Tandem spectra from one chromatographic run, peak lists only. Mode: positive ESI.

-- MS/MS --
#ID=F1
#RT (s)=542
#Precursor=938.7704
mz | abundance
:-: | :-:
575.501 | 8.1
576.508 | 4.4
577.513 | 5.6
599.500 | 3.4
601.516 | 17.6
621.488 | 6.4
623.503 | 6.1
647.500 | 6.1
880.706 | 4.5
903.741 | 83.9
920.766 | 3.3
938.763 | 100.0

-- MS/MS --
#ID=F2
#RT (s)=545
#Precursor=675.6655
mz | abundance
:-: | :-:
360.351 | 20.2
640.625 | 100.0
675.657 | 14.4

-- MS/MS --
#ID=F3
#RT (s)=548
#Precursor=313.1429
mz | abundance
:-: | :-:
91.055 | 61.5
149.023 | 100.0
205.084 | 28.2
296.177 | 20.2
313.145 | 41.1

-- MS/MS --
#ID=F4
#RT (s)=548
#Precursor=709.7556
mz | abundance
:-: | :-:
88.113 | 17.8
165.091 | 9.1
177.090 | 12.8
341.202 | 6.3
369.339 | 7.2
369.352 | 13.3
370.357 | 52.8
371.356 | 47.2
372.360 | 16.0
383.379 | 7.1
401.344 | 9.2
411.354 | 16.2
427.363 | 11.8
429.374 | 100.0
622.645 | 10.5
674.538 | 5.9
674.609 | 52.2
709.754 | 42.9

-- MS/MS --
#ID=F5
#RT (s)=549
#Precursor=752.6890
mz | abundance
:-: | :-:
59.063 | 3.1
88.114 | 30.8
752.684 | 100.0

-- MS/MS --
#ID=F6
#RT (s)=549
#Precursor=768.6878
mz | abundance
:-: | :-:
88.113 | 24.8
102.129 | 3.5
184.074 | 7.9
310.315 | 1.1
361.270 | 0.9
369.355 | 1.6
537.481 | 0.8
627.532 | 2.4
681.565 | 1.1
750.717 | 0.9
768.683 | 100.0

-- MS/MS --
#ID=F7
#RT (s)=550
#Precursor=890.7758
mz | abundance
:-: | :-:
261.221 | 5.2
573.485 | 18.5
575.501 | 16.4
577.516 | 17.3
599.502 | 27.4
601.514 | 8.5
837.730 | 6.8
855.741 | 100.0
873.749 | 5.6
890.774 | 50.6

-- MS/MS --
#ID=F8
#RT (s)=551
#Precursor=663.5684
mz | abundance
:-: | :-:
147.116 | 2.0
161.130 | 2.8
277.218 | 2.5
287.273 | 2.0
295.226 | 5.3
367.336 | 2.6
369.351 | 41.9
370.354 | 2.9
383.329 | 4.7
451.421 | 2.9
491.461 | 2.0
495.264 | 8.2
549.467 | 7.4
551.326 | 9.5
563.486 | 2.6
607.391 | 13.4
645.559 | 18.8
663.566 | 100.0

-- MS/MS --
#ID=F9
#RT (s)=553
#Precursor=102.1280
mz | abundance
:-: | :-:
58.068 | 7.2
60.048 | 53.5
60.085 | 36.8
74.100 | 3.9
102.130 | 100.0

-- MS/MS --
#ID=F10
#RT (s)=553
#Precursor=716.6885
mz | abundance
:-: | :-:
59.063 | 19.9
88.114 | 0.8
369.351 | 1.6
412.350 | 0.9
433.330 | 1.2
434.334 | 1.1
437.365 | 0.8
459.345 | 0.9
460.347 | 0.7
460.367 | 0.9
600.510 | 0.9
601.505 | 0.8
643.609 | 0.8
681.589 | 0.7
714.289 | 1.3
716.690 | 100.0

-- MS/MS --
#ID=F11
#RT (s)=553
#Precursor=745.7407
mz | abundance
:-: | :-:
88.078 | 3.8
88.114 | 64.4
184.073 | 7.7
369.346 | 3.3
370.357 | 3.1
687.582 | 3.7
745.737 | 100.0

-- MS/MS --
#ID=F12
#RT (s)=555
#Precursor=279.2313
mz | abundance
:-: | :-:
67.056 | 3.9
81.073 | 4.0
98.977 | 100.0
149.023 | 57.5
158.997 | 39.5
159.034 | 72.9
173.054 | 3.2
201.046 | 27.4
205.090 | 4.9
219.054 | 15.9
219.090 | 16.2
279.232 | 26.3

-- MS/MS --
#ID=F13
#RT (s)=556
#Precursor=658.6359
mz | abundance
:-: | :-:
360.352 | 13.7
369.348 | 3.4
640.628 | 100.0
658.641 | 42.5

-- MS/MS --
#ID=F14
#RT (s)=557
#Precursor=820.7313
mz | abundance
:-: | :-:
88.112 | 2.2
100.114 | 2.8
102.130 | 19.2
184.072 | 12.7
221.049 | 2.0
467.370 | 6.5
473.323 | 3.3
547.465 | 4.5
551.503 | 4.0
589.504 | 3.3
743.625 | 6.4
760.566 | 4.9
762.593 | 1.9
762.604 | 2.1
785.673 | 4.6
803.628 | 2.3
803.674 | 3.1
820.722 | 100.0

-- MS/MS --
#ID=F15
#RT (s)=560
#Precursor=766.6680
mz | abundance
:-: | :-:
88.114 | 10.3
100.113 | 0.6
102.129 | 4.1
184.073 | 3.4
369.351 | 0.5
466.391 | 0.6
467.397 | 0.9
468.406 | 0.8
469.412 | 0.7
577.506 | 0.7
625.518 | 0.6
681.621 | 0.6
707.499 | 0.6
749.626 | 1.5
764.223 | 0.7
766.671 | 100.0

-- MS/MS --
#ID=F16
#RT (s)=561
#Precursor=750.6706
mz | abundance
:-: | :-:
88.114 | 18.1
451.378 | 5.1
453.392 | 13.7
465.392 | 3.0
477.393 | 4.1
479.409 | 4.1
491.407 | 7.0
505.424 | 2.8
507.439 | 2.3
519.439 | 2.9
533.457 | 4.0
547.472 | 3.3
549.488 | 1.6
561.482 | 8.3
563.497 | 1.1
575.503 | 4.8
589.519 | 1.7
750.666 | 100.0

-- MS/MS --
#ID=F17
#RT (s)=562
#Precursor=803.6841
mz | abundance
:-: | :-:
59.063 | 3.3
184.073 | 7.2
185.076 | 1.3
413.266 | 30.0
743.623 | 1.5
785.747 | 4.7
786.629 | 0.9
803.681 | 100.0

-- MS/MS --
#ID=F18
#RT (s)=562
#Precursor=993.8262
mz | abundance
:-: | :-:
184.074 | 8.6
602.531 | 0.7
604.536 | 0.6
665.454 | 1.0
691.461 | 1.3
691.484 | 0.5
711.570 | 0.7
713.585 | 0.9
878.674 | 0.7
906.724 | 17.6
958.792 | 6.8
975.775 | 0.6
975.817 | 1.0
976.692 | 0.6
990.554 | 0.6
993.823 | 100.0

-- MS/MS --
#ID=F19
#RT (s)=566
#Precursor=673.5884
mz | abundance
:-: | :-:
147.114 | 5.3
161.134 | 5.1
217.196 | 3.2
243.209 | 3.0
259.238 | 4.9
305.245 | 11.2
367.336 | 20.3
369.351 | 100.0
673.593 | 83.5

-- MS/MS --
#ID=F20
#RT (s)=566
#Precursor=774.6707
mz | abundance
:-: | :-:
88.113 | 12.8
184.073 | 7.2
236.237 | 0.7
264.272 | 0.6
489.400 | 0.7
492.468 | 0.8
500.486 | 0.7
501.392 | 4.2
518.482 | 1.5
518.508 | 0.5
520.503 | 1.1
535.465 | 0.8
551.497 | 5.7
756.535 | 1.0
756.702 | 1.0
757.634 | 0.6
772.265 | 0.7
774.664 | 100.0

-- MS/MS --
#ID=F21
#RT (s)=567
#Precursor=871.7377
mz | abundance
:-: | :-:
184.074 | 1.4
277.215 | 5.6
577.516 | 12.8
589.480 | 13.3
615.495 | 21.6
784.583 | 3.7
868.977 | 0.7
871.730 | 100.0

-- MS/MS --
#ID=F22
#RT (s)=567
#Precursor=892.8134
mz | abundance
:-: | :-:
573.485 | 10.2
575.500 | 89.8
577.516 | 61.9
579.524 | 12.8
591.496 | 8.6
592.498 | 20.3
593.501 | 30.5
595.468 | 9.9
596.471 | 13.4
597.478 | 27.3
601.516 | 63.0
603.530 | 81.1
605.537 | 9.8
618.513 | 16.1
619.517 | 24.8
857.755 | 100.0
875.695 | 10.6
875.754 | 33.8

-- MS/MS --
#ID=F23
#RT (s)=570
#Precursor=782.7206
mz | abundance
:-: | :-:
88.113 | 26.8
184.073 | 100.0
523.468 | 5.0
551.505 | 18.1
579.536 | 4.5
599.495 | 8.2
723.486 | 9.0
782.715 | 78.9

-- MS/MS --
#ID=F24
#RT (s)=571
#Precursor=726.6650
mz | abundance
:-: | :-:
88.113 | 5.8
439.376 | 6.1
453.394 | 19.0
467.407 | 27.1
481.424 | 25.2
495.442 | 4.1
509.453 | 31.1
523.465 | 4.0
537.485 | 15.9
551.497 | 1.1
726.661 | 100.0

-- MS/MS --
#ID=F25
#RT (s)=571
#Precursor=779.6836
mz | abundance
:-: | :-:
59.064 | 7.3
221.048 | 2.2
222.047 | 1.1
461.306 | 1.2
473.324 | 2.7
474.330 | 4.0
482.424 | 1.5
492.338 | 1.0
520.442 | 1.2
523.384 | 1.3
562.493 | 1.4
576.498 | 1.0
577.505 | 1.0
578.512 | 1.5
726.602 | 1.6
744.620 | 16.2
762.638 | 2.1
779.682 | 100.0

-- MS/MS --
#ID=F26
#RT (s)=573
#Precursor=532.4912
mz | abundance
:-: | :-:
55.022 | 5.0
88.113 | 3.1
89.007 | 4.4
115.022 | 4.9
123.117 | 5.8
143.016 | 28.6
277.218 | 8.1
329.212 | 36.1
347.224 | 4.7
403.236 | 3.4
515.363 | 22.0
515.411 | 80.2
532.491 | 100.0

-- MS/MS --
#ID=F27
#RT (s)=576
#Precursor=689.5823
mz | abundance
:-: | :-:
147.115 | 4.7
149.132 | 2.8
161.133 | 4.0
184.072 | 4.6
205.156 | 5.4
243.207 | 2.7
303.226 | 4.5
321.240 | 21.3
369.350 | 77.9
689.573 | 100.0

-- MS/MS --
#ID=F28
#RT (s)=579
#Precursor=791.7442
mz | abundance
:-: | :-:
491.409 | 29.8
492.411 | 48.5
493.424 | 48.7
494.427 | 78.8
495.439 | 62.2
496.443 | 100.0
517.424 | 53.5
518.427 | 98.2
520.442 | 28.1
545.456 | 23.9
546.458 | 57.7
548.473 | 19.4
573.484 | 35.2
574.489 | 91.3
575.501 | 27.6
576.505 | 66.2
602.521 | 45.6
774.665 | 51.2

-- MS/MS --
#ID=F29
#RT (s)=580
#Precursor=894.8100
mz | abundance
:-: | :-:
261.220 | 5.2
575.500 | 14.1
577.515 | 16.3
578.518 | 5.6
579.531 | 18.1
595.469 | 20.2
596.475 | 31.6
597.482 | 100.0
598.489 | 57.1
599.496 | 97.6
600.503 | 13.5
601.506 | 16.9
603.531 | 10.1
605.544 | 6.4
620.533 | 6.6
621.534 | 9.2
859.710 | 13.7
877.719 | 99.5

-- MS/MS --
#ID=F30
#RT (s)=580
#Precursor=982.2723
mz | abundance
:-: | :-:
88.114 | 3.2
147.064 | 3.5
281.053 | 3.9
283.049 | 3.1
431.093 | 6.9
503.105 | 6.4
505.105 | 6.4
821.644 | 11.2
897.647 | 4.1
897.690 | 43.7
897.751 | 4.1
922.633 | 3.0
964.710 | 5.3
964.742 | 6.7
965.257 | 3.0
965.711 | 9.7
965.758 | 7.1
982.272 | 100.0

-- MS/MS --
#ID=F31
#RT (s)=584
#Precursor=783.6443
mz | abundance
:-: | :-:
59.063 | 2.3
184.074 | 35.1
185.078 | 5.5
467.410 | 2.3
523.478 | 2.1
724.497 | 1.8
724.539 | 1.4
783.639 | 100.0

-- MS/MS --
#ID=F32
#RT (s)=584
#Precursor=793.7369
mz | abundance
:-: | :-:
493.423 | 42.2
494.429 | 67.1
495.440 | 49.1
496.444 | 78.8
519.440 | 39.4
520.444 | 73.3
521.456 | 28.9
522.460 | 54.9
547.473 | 32.0
548.475 | 70.1
549.489 | 9.9
550.489 | 26.4
575.503 | 33.5
576.505 | 100.0
578.517 | 7.1
603.533 | 4.7
604.537 | 20.7
776.681 | 7.4

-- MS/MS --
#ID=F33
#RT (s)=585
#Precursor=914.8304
mz | abundance
:-: | :-:
88.114 | 6.7
600.503 | 3.4
601.517 | 32.3
602.521 | 84.8
603.526 | 100.0
604.537 | 3.0
605.542 | 4.1
613.482 | 4.8
614.487 | 3.2
615.496 | 11.3
617.510 | 6.2
879.737 | 3.8
897.746 | 51.1

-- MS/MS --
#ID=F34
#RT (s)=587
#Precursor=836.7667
mz | abundance
:-: | :-:
88.114 | 50.9
523.469 | 2.0
549.487 | 12.5
551.503 | 2.5
563.463 | 1.9
575.500 | 2.1
577.517 | 41.4
605.549 | 3.1
819.705 | 1.9
836.761 | 100.0

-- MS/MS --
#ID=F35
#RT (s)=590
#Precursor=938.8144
mz | abundance
:-: | :-:
88.113 | 14.2
339.291 | 0.7
575.494 | 0.5
577.514 | 3.3
601.522 | 3.9
603.526 | 2.3
615.492 | 0.6
623.498 | 0.5
625.510 | 1.7
627.532 | 12.6
629.553 | 1.9
639.496 | 1.1
653.560 | 0.5
903.744 | 0.8
921.749 | 4.5
935.799 | 0.6
938.806 | 100.0

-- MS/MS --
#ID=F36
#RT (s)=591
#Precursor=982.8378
mz | abundance
:-: | :-:
88.113 | 4.2
102.129 | 1.8
532.486 | 1.0
635.492 | 1.5
647.503 | 1.5
649.544 | 0.8
824.692 | 2.8
881.747 | 1.2
897.682 | 3.4
897.713 | 2.6
899.703 | 3.2
900.711 | 27.1
924.689 | 2.1
965.734 | 7.5
965.817 | 1.1
982.823 | 100.0

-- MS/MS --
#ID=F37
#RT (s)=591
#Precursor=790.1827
mz | abundance
:-: | :-:
184.073 | 100.0
185.079 | 18.2
491.400 | 16.2
493.437 | 11.6
517.423 | 38.1
521.446 | 9.6
523.474 | 12.0
545.454 | 20.8
547.452 | 9.8
549.483 | 27.0
551.482 | 14.6
551.505 | 83.3
577.527 | 16.4
731.485 | 11.3
756.546 | 40.3
772.522 | 8.7
772.554 | 33.9
773.707 | 8.7

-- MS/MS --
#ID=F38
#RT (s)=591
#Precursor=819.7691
mz | abundance
:-: | :-:
263.237 | 6.1
519.439 | 52.0
520.442 | 77.3
521.454 | 73.9
522.456 | 100.0
545.455 | 17.5
546.458 | 34.9
547.469 | 37.3
548.473 | 64.7
573.486 | 30.3
574.489 | 63.7
575.501 | 14.9
576.503 | 34.3
601.517 | 40.1
602.519 | 91.6
784.686 | 7.4
802.696 | 37.4
817.107 | 5.1

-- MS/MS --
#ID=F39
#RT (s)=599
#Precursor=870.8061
mz | abundance
:-: | :-:
261.220 | 15.4
263.236 | 8.9
313.273 | 5.5
317.246 | 5.9
337.273 | 8.3
547.470 | 6.1
549.485 | 4.9
571.468 | 42.6
573.483 | 90.4
575.498 | 73.6
577.515 | 5.4
597.482 | 70.1
599.497 | 72.5
601.513 | 24.3
625.516 | 5.8
835.711 | 23.0
853.720 | 100.0
867.970 | 7.3

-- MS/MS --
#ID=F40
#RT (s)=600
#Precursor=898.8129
mz | abundance
:-: | :-:
263.236 | 3.7
597.484 | 4.8
598.488 | 15.1
599.498 | 49.7
600.503 | 92.4
601.507 | 100.0
602.520 | 17.1
603.524 | 19.1
863.734 | 8.8
880.742 | 3.3
881.744 | 91.1
895.896 | 4.2

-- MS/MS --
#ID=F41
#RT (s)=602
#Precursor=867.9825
mz | abundance
:-: | :-:
88.113 | 100.0
89.116 | 29.8
116.142 | 19.9
117.146 | 7.4
523.463 | 4.7
552.503 | 6.2
564.794 | 9.8
578.506 | 5.0
578.521 | 15.0
579.521 | 23.7
580.520 | 26.7
580.547 | 9.5
593.520 | 12.8
607.533 | 5.6
849.766 | 15.3
850.697 | 4.4
850.730 | 6.0
850.762 | 4.4

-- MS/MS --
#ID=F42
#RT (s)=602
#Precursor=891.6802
mz | abundance
:-: | :-:
88.114 | 39.2
89.117 | 3.9
549.478 | 1.4
575.507 | 2.4
576.504 | 5.1
577.519 | 2.6
578.519 | 6.4
579.539 | 1.2
603.530 | 7.4
604.536 | 17.4
611.591 | 1.7
618.510 | 1.4
873.827 | 1.5
874.751 | 2.1
875.711 | 4.2
888.842 | 2.7
891.678 | 100.0

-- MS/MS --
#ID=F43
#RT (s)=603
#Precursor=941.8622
mz | abundance
:-: | :-:
88.114 | 100.0
89.117 | 11.1
604.535 | 4.0
629.547 | 4.8
630.553 | 9.7
924.767 | 6.4

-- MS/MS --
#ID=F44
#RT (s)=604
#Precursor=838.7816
mz | abundance
:-: | :-:
88.114 | 21.6
184.074 | 3.5
496.454 | 1.3
523.465 | 0.9
523.489 | 0.8
551.498 | 5.8
575.501 | 1.5
579.509 | 1.4
579.529 | 4.5
655.641 | 1.6
773.537 | 1.2
779.605 | 0.9
791.533 | 1.0
836.105 | 0.9
838.778 | 100.0

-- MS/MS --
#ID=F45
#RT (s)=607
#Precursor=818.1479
mz | abundance
:-: | :-:
184.073 | 100.0
185.079 | 12.7
495.445 | 20.7
519.438 | 21.2
520.549 | 17.0
521.452 | 66.5
523.477 | 21.3
545.447 | 58.7
549.485 | 31.8
551.480 | 17.5
551.491 | 21.9
573.488 | 26.8
577.498 | 49.2
579.531 | 35.9
601.521 | 25.1
760.570 | 18.0
784.572 | 15.6
800.583 | 68.5

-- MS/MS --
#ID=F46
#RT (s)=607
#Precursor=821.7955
mz | abundance
:-: | :-:
263.236 | 4.9
519.437 | 5.5
520.441 | 9.4
521.454 | 35.2
522.457 | 55.6
523.469 | 68.4
524.471 | 94.6
547.469 | 68.1
548.471 | 100.0
549.484 | 20.7
550.488 | 39.4
575.500 | 53.3
576.503 | 94.2
577.515 | 8.3
578.518 | 19.9
603.531 | 9.4
604.535 | 29.0
804.712 | 10.3

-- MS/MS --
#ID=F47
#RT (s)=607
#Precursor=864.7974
mz | abundance
:-: | :-:
88.113 | 18.7
341.311 | 0.9
524.482 | 0.9
549.491 | 4.2
551.503 | 11.7
563.501 | 1.2
565.503 | 1.0
577.513 | 11.5
579.512 | 1.1
579.539 | 1.4
591.488 | 1.7
601.525 | 1.7
603.535 | 1.3
604.535 | 1.1
607.558 | 1.0
829.739 | 1.2
847.720 | 2.3
864.792 | 100.0

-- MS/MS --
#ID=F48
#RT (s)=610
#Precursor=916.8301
mz | abundance
:-: | :-:
88.113 | 28.3
264.267 | 0.9
601.518 | 1.4
603.531 | 7.8
605.546 | 17.2
612.604 | 1.2
898.855 | 1.0
899.757 | 4.1
916.824 | 100.0

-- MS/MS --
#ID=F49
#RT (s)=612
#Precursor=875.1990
mz | abundance
:-: | :-:
263.236 | 3.3
573.485 | 5.4
574.488 | 18.6
575.498 | 58.3
576.504 | 78.1
577.509 | 100.0
578.516 | 24.0
579.522 | 14.8
599.501 | 13.1
600.504 | 51.9
601.510 | 85.2
602.517 | 18.1
603.524 | 14.4
839.732 | 6.1
857.746 | 45.1
858.750 | 9.0

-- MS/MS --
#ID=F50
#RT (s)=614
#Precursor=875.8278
mz | abundance
:-: | :-:
263.236 | 4.3
574.488 | 5.1
575.498 | 65.4
576.503 | 99.6
577.513 | 60.9
578.517 | 89.5
579.522 | 10.9
580.525 | 8.9
600.503 | 7.9
601.513 | 63.3
602.518 | 100.0
603.530 | 11.2
604.534 | 21.4
840.744 | 6.4
858.754 | 39.4
872.981 | 4.1

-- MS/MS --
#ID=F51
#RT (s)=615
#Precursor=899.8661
mz | abundance
:-: | :-:
339.290 | 6.4
575.502 | 14.6
576.505 | 24.6
577.518 | 7.7
578.520 | 13.3
597.486 | 6.7
598.490 | 12.6
599.500 | 59.3
600.503 | 83.5
601.516 | 62.8
602.518 | 87.4
603.534 | 30.4
604.534 | 48.6
625.516 | 14.6
626.520 | 31.3
864.749 | 18.2
882.757 | 100.0
896.913 | 6.4

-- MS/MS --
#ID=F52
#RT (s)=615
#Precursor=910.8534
mz | abundance
:-: | :-:
262.252 | 10.6
269.227 | 5.4
287.238 | 7.7
327.289 | 5.3
563.501 | 12.0
577.516 | 17.8
589.518 | 100.0
591.530 | 13.5
601.517 | 6.0
611.499 | 21.6
612.602 | 15.7
613.516 | 18.5
623.502 | 22.9
625.519 | 12.3
630.618 | 11.6
637.518 | 12.7
892.844 | 78.3
893.757 | 39.8

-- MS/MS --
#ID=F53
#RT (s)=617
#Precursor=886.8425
mz | abundance
:-: | :-:
263.237 | 4.0
575.500 | 4.2
587.501 | 72.1
589.516 | 100.0
591.532 | 9.7
599.502 | 48.7
601.516 | 69.5
603.532 | 6.6
613.517 | 5.7
615.530 | 3.9
851.745 | 5.2
868.839 | 3.0
869.755 | 40.8

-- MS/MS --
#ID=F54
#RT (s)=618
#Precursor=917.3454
mz | abundance
:-: | :-:
611.878 | 5.1
612.883 | 67.8
613.888 | 37.8
614.889 | 2.6
900.776 | 2.7
917.341 | 100.0

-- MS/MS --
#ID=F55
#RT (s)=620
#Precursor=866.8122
mz | abundance
:-: | :-:
88.112 | 12.7
521.467 | 4.1
523.470 | 9.8
523.507 | 1.4
524.476 | 1.1
549.486 | 12.9
550.498 | 1.1
551.501 | 8.8
565.472 | 0.9
565.510 | 1.1
566.520 | 1.9
567.500 | 2.5
577.513 | 8.2
578.516 | 1.6
579.525 | 1.3
579.544 | 0.7
607.560 | 0.9
866.802 | 100.0

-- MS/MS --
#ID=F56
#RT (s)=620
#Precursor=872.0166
mz | abundance
:-: | :-:
239.230 | 28.1
551.486 | 29.9
551.506 | 100.0
573.497 | 32.7
574.484 | 42.0
575.502 | 65.4
576.504 | 43.6
577.519 | 45.6
598.502 | 24.5
599.449 | 17.8
599.495 | 89.3
600.504 | 31.2
614.631 | 18.0
784.568 | 58.6
784.599 | 38.2
854.726 | 63.8
854.818 | 61.1
855.731 | 77.1

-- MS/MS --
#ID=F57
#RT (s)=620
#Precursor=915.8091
mz | abundance
:-: | :-:
59.063 | 6.2
610.868 | 4.3
611.876 | 23.7
612.881 | 19.3
613.894 | 6.9
615.517 | 0.8
617.552 | 1.0
618.548 | 0.9
897.871 | 1.6
898.761 | 0.8
898.791 | 1.3
912.882 | 0.7
915.805 | 100.0

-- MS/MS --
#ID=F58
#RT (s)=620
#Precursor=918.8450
mz | abundance
:-: | :-:
88.114 | 55.6
613.889 | 17.8
614.894 | 15.6
918.841 | 100.0

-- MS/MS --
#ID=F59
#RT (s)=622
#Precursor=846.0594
mz | abundance
:-: | :-:
184.073 | 17.9
185.072 | 3.2
546.549 | 10.2
546.562 | 9.8
547.466 | 10.2
563.482 | 7.1
599.484 | 4.4
600.515 | 9.8
758.568 | 100.0
759.538 | 8.2
759.565 | 8.2
828.795 | 13.7

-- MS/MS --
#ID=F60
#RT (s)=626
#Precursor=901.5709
mz | abundance
:-: | :-:
263.237 | 6.6
339.290 | 5.9
576.506 | 8.0
577.518 | 14.7
578.521 | 22.8
599.502 | 36.7
600.505 | 52.1
601.516 | 85.7
602.519 | 100.0
603.532 | 76.0
604.535 | 90.6
605.551 | 7.6
606.550 | 13.8
627.533 | 15.4
628.537 | 29.7
866.765 | 15.2
884.774 | 82.4
898.924 | 7.7

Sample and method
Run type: pooled QC
Title: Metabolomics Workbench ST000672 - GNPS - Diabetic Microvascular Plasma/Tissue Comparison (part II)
